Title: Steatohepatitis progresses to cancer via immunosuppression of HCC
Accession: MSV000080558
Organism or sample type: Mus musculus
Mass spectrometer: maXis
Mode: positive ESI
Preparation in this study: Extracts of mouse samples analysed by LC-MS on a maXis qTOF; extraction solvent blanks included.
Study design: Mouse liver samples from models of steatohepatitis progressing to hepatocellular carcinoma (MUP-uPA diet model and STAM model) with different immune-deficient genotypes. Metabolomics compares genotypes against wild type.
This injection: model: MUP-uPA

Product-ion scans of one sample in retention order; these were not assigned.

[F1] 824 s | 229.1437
# m/z	Relative intensity
90.9785	11
118.9691	3
119.9747	4
132.0630	3
150.0661	7
183.9725	3
201.1482	6
229.1436	100

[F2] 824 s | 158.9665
# m/z	Relative intensity
90.9772	100

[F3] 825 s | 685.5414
# m/z	Relative intensity
95.0806	2
97.0743	3
101.0707	12
102.0712	2
177.0305	3
181.0814	2
207.2066	2
263.1647	2
282.2958	3
316.8714	2
326.2321	2
329.2133	2
344.2805	4
371.1864	3
389.2464	2
408.3989	2
408.7825	2
412.3048	2
481.5448	2
547.0142	3
553.3195	2
573.5301	2
585.4414	2
586.4399	5
604.5115	2
609.4870	3
614.4798	3
631.4604	3
632.4789	2
649.4634	2
666.4146	2
681.5544	2
682.5283	2
683.5162	9
685.5372	100

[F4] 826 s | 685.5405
# m/z	Relative intensity
96.9246	1
101.0712	16
126.9767	2
127.0386	2
171.0971	2
223.1282	4
253.1181	2
288.2388	2
307.2651	3
328.1512	2
367.2422	2
381.3427	2
411.2270	1
427.9465	2
438.5302	2
445.3618	4
505.3254	2
545.4196	2
560.3748	3
560.4890	2
568.4860	3
585.4572	3
586.4586	2
622.3098	2
631.4665	5
631.8770	2
666.4602	2
668.5354	2
673.3157	2
681.4741	3
682.4977	3
683.4487	3
683.5265	9
683.6205	2
683.8110	2
685.5389	100

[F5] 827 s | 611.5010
# m/z	Relative intensity
123.1086	2
131.0866	4
132.1053	3
159.1191	3
183.1329	3
203.1533	3
223.1257	6
228.2361	4
242.1207	3
247.1738	3
263.1626	3
271.2116	3
280.2788	3
305.1545	2
330.2591	3
345.2851	2
370.2381	16
371.3017	3
374.2272	2
425.3828	3
437.3773	2
461.4151	3
471.3684	3
511.3895	2
554.7225	3
580.5153	3
590.5156	3
591.5199	3
595.5090	3
608.4187	16
608.4707	7
608.5178	3
609.0319	4
609.3644	5
609.4856	36
611.5043	100

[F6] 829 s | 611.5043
# m/z	Relative intensity
95.0459	2
189.1488	3
191.1437	2
212.1719	2
223.1373	3
253.1124	2
255.2308	3
263.1569	3
263.1823	3
277.2228	2
282.2807	2
298.8771	2
315.2236	2
319.1522	3
330.2393	3
335.2901	2
353.3417	3
357.2894	2
366.4163	3
370.2415	6
401.2752	2
403.3588	2
418.4303	3
421.3648	3
471.3813	4
511.4189	5
531.4725	2
565.5693	3
583.6695	3
589.4811	3
608.4207	16
608.4696	6
608.5206	2
609.4056	7
609.4863	40
611.5028	100

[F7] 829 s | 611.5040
# m/z	Relative intensity
93.0703	1
93.9541	2
95.0874	2
124.0926	2
125.1359	2
147.1208	2
164.9193	1
198.1258	2
223.1071	1
223.1322	3
239.2505	2
263.1671	4
282.2848	2
323.0170	2
327.2762	2
332.3011	2
351.3163	2
356.2200	3
370.2286	3
371.2465	2
374.2329	2
471.3706	3
472.3946	1
492.4902	3
497.9223	3
503.4727	1
511.4097	3
529.4119	1
588.0043	2
595.4307	2
597.6479	2
599.4849	2
608.4199	10
608.4907	5
609.4813	24
611.5016	100

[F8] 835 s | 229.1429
# m/z	Relative intensity
119.9775	27
145.9664	10
149.0835	9
161.0001	6
164.9682	5
184.8900	9
186.9794	6
189.1154	5
229.1404	100

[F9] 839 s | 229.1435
# m/z	Relative intensity
133.0652	6
148.0894	18
150.0658	7
160.0897	6
162.9982	7
181.0927	5
186.9866	7
211.1121	7
229.1439	100

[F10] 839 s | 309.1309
# m/z	Relative intensity
90.9765	10
128.1493	13
162.9981	11
175.0318	9
213.1116	14
238.1227	9
291.1488	11
291.2707	8
307.1168	12
307.2727	9
309.1332	100

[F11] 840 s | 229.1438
# m/z	Relative intensity
84.0422	7
126.0942	5
142.9962	7
147.0902	6
149.0711	17
158.9665	9
162.1067	8
172.0745	6
186.9796	14
189.1125	15
190.0936	8
229.1413	100

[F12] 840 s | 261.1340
# m/z	Relative intensity
90.9769	47
164.1186	100
214.1436	67
215.8937	58
219.9974	97

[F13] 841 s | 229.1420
# m/z	Relative intensity
139.0771	4
145.9527	15
147.1036	8
149.0768	14
182.1121	7
184.2188	11
190.1156	8
229.1421	100

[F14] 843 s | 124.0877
# m/z	Relative intensity
122.9646	1
123.0549	5
123.0924	16
123.9657	5
124.0391	16
124.0870	100

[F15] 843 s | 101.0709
# m/z	Relative intensity
88.9981	9
101.0710	100

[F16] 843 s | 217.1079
# m/z	Relative intensity
163.1385	8
171.0917	7
184.2038	6
217.1048	100

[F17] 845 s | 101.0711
# m/z	Relative intensity
76.3547	5
85.9054	5
101.0713	100

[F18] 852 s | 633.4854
# m/z	Relative intensity
110.0699	3
151.9355	3
154.1642	3
161.1293	4
165.0926	3
181.0289	2
186.0867	3
223.0672	2
266.2872	3
283.1694	3
285.0134	3
324.1989	3
326.1925	3
327.2318	3
355.0836	4
372.1605	3
402.3474	3
496.8084	3
555.4371	3
557.8671	3
562.5185	9
564.5143	3
565.4676	4
565.8322	4
566.4622	4
574.5781	4
577.4018	3
589.4562	4
595.5287	3
596.5454	3
613.4800	3
629.5325	4
630.5016	7
631.4684	44
631.5284	31
633.4887	100

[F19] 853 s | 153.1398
# m/z	Relative intensity
152.1254	6
152.1399	7
153.0864	6
153.1418	100

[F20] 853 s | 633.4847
# m/z	Relative intensity
121.0988	2
123.1201	2
158.9683	2
173.0602	3
181.1645	3
209.0816	3
246.2320	3
264.2389	4
269.9970	3
297.0896	3
299.0832	5
303.2304	2
307.2608	4
389.2568	3
392.3520	3
396.2228	4
445.4279	3
482.5082	3
484.4837	2
493.3312	4
523.4553	3
539.1086	4
562.4057	3
562.5223	4
565.4632	10
566.5620	3
588.9390	3
590.5440	3
591.4788	3
615.5254	6
621.6807	3
630.4092	3
630.5219	14
631.4714	39
631.5283	35
633.4841	100

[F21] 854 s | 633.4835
# m/z	Relative intensity
188.0789	3
226.1216	3
227.1009	5
227.1232	3
267.1298	2
275.1230	3
307.2734	2
323.1967	2
324.2093	6
324.2946	3
372.0968	2
381.2037	3
385.0697	3
404.3944	3
494.3379	3
519.3783	3
547.6973	6
563.4357	3
563.5207	4
565.3033	3
565.4620	8
566.4788	3
571.5396	2
591.4130	2
617.5474	2
622.6027	4
625.0076	2
630.3528	2
630.4105	2
630.4462	3
630.4957	7
630.5337	6
631.4686	27
631.5186	21
633.4832	100

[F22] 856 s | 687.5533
# m/z	Relative intensity
89.0595	2
99.0855	5
101.0665	3
123.1174	2
141.9982	3
173.1135	3
177.1310	4
223.1325	3
263.1539	2
264.1655	3
356.9389	5
389.2561	3
404.2928	3
422.2943	4
528.4958	3
535.8417	4
545.4257	3
547.4355	3
562.3614	2
587.4564	3
632.4885	2
633.4732	2
662.6461	3
667.4554	19
667.7856	11
667.8440	4
668.1271	3
668.4498	3
669.1196	3
684.5514	3
685.5380	27
687.5587	100

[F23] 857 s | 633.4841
# m/z	Relative intensity
97.0989	3
128.0632	2
131.0102	2
137.0560	3
151.0844	3
209.1556	3
223.0609	2
242.1198	2
245.2287	3
268.1402	3
270.1489	3
270.9969	2
299.0542	2
320.2600	3
321.2406	2
350.2836	3
411.2424	3
425.3606	3
466.5186	3
517.4512	2
528.3427	2
559.7679	2
562.5116	3
563.5155	3
564.4415	2
566.4600	4
585.4128	3
592.3882	2
592.4684	2
592.5926	3
630.4568	3
630.5209	14
631.4752	13
631.5186	19
633.4857	100

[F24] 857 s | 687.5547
# m/z	Relative intensity
86.0933	3
101.0688	3
101.0983	3
103.1058	3
124.1270	3
175.1389	3
185.9896	3
223.1396	3
261.1372	3
279.2302	3
297.9550	4
343.8900	3
383.2423	4
460.3855	2
467.3154	3
540.4067	4
604.6418	3
613.5207	3
616.5331	2
627.3644	3
633.4812	2
645.5881	2
664.6870	3
667.2985	3
667.4710	6
667.5363	3
667.7950	12
668.1348	15
668.4518	4
669.8864	3
684.5503	3
684.8188	6
685.2363	5
685.5457	28
685.9991	4
687.5529	100

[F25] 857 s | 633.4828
# m/z	Relative intensity
95.0849	4
99.0797	4
109.1007	3
162.1343	4
189.0490	3
213.0922	3
215.1838	3
225.0463	3
227.1049	6
241.1181	5
245.1916	3
265.1074	3
267.1417	7
271.2304	4
294.1744	5
307.2505	3
324.2063	4
330.2619	9
383.2223	3
435.3918	4
482.5328	3
496.3359	5
497.2938	3
562.5219	5
565.4679	8
566.4625	9
567.4750	3
587.5206	4
591.5065	4
615.5291	6
630.4312	4
630.5233	9
630.5883	5
631.4670	28
631.5245	19
633.4818	100

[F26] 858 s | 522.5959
# m/z	Relative intensity
81.0676	2
85.0993	2
109.1009	2
121.1011	2
148.9373	3
208.9219	2
228.2368	2
239.2431	2
270.3102	2
279.2260	2
282.2713	1
319.3072	2
363.3549	1
486.4870	2
503.4890	7
504.4874	5
505.4930	2
518.2985	1
518.6848	2
520.2708	2
520.3574	1
520.4512	1
521.0727	2
522.6007	100

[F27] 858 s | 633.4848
# m/z	Relative intensity
101.0707	4
116.9903	5
131.0069	4
173.0531	3
177.1663	3
223.1414	3
241.1230	5
267.1300	5
268.1367	5
311.2943	3
324.2039	11
325.2171	3
326.2289	3
380.1898	3
391.3144	3
435.3812	3
503.3269	3
521.4444	3
563.4396	5
565.2305	4
565.4588	10
566.4583	7
583.9044	3
586.5198	4
592.4831	3
601.5838	3
615.5153	5
619.5222	5
620.5156	3
629.5049	3
630.4773	6
630.5112	12
631.4609	23
631.5281	23
631.6072	3
633.4797	100

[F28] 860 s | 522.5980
# m/z	Relative intensity
79.0528	1
85.1040	2
123.1140	2
153.1288	4
165.1714	2
188.9828	3
207.1076	1
233.2298	2
245.0551	1
266.2823	2
270.3376	3
280.2659	3
282.2932	2
291.2259	2
300.2910	2
321.2682	1
323.3311	2
347.2301	3
363.3646	3
378.0555	1
422.2505	1
437.4430	2
445.9822	2
448.3936	2
450.3979	2
467.4591	2
473.4238	1
481.5197	2
502.4733	2
503.4762	5
503.5197	2
505.5021	2
519.3889	2
520.3497	2
520.5613	1
522.5992	100

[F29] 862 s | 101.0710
# m/z	Relative intensity
100.0726	15
101.0703	100
101.1096	5

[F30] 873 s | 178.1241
# m/z	Relative intensity
97.0755	5
119.0490	7
137.0974	5
163.0903	4
178.1265	100

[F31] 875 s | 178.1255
# m/z	Relative intensity
119.0519	22
121.0735	6
123.0940	5
161.1192	8
164.0860	9
178.1248	100

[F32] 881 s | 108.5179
# m/z	Relative intensity
86.0094	45
87.0019	29
88.9963	37
97.0114	100
98.0146	70
106.0151	40

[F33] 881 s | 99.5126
# m/z	Relative intensity
78.0002	11
78.9900	11
79.9982	9
87.0021	5
88.0033	41
89.0021	40
89.1004	10
92.9495	8
97.0093	100
98.0053	24

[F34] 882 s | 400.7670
# m/z	Relative intensity
125.0011	17
168.0092	7
184.0747	90
185.0109	6
198.0389	7
200.9636	7
210.0538	6
214.0400	6
234.0391	7
245.1031	6
247.2554	7
256.0060	8
264.2699	6
293.1559	6
295.1654	7
302.1541	6
371.2533	24
371.7571	10
372.2440	12
378.7567	20
378.9193	6
378.9444	6
379.2531	21
379.7140	7
380.2519	33
380.7697	10
381.2492	11
381.3293	6
387.7531	10
388.2622	13
389.2581	100
389.7595	30
390.2617	43
390.7590	24
391.2594	6
398.2591	8

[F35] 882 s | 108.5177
# m/z	Relative intensity
87.0040	100
94.9926	4
95.0125	11
96.0075	83
97.0111	8
98.0140	24
100.0350	4
104.0178	5
105.0144	24
106.0128	5

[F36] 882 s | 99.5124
# m/z	Relative intensity
77.9981	9
78.9971	9
87.0033	54
88.0038	39
88.9964	5
91.8918	6
92.9555	6
96.0094	58
97.0098	100
98.0071	31

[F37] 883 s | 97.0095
# m/z	Relative intensity
86.0061	39
87.0037	100
94.0119	12

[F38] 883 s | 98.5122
# m/z	Relative intensity
77.0021	4
82.9923	4
86.0038	8
86.9856	5
87.0042	31
88.0058	9
90.9440	4
95.0123	4
96.0096	100
97.0097	98

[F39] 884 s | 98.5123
# m/z	Relative intensity
77.9956	9
86.0058	16
87.0037	60
88.0044	10
88.9519	7
96.0098	100
97.0095	80

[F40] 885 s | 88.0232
# m/z	Relative intensity
77.9981	100
82.9957	44
86.0065	65
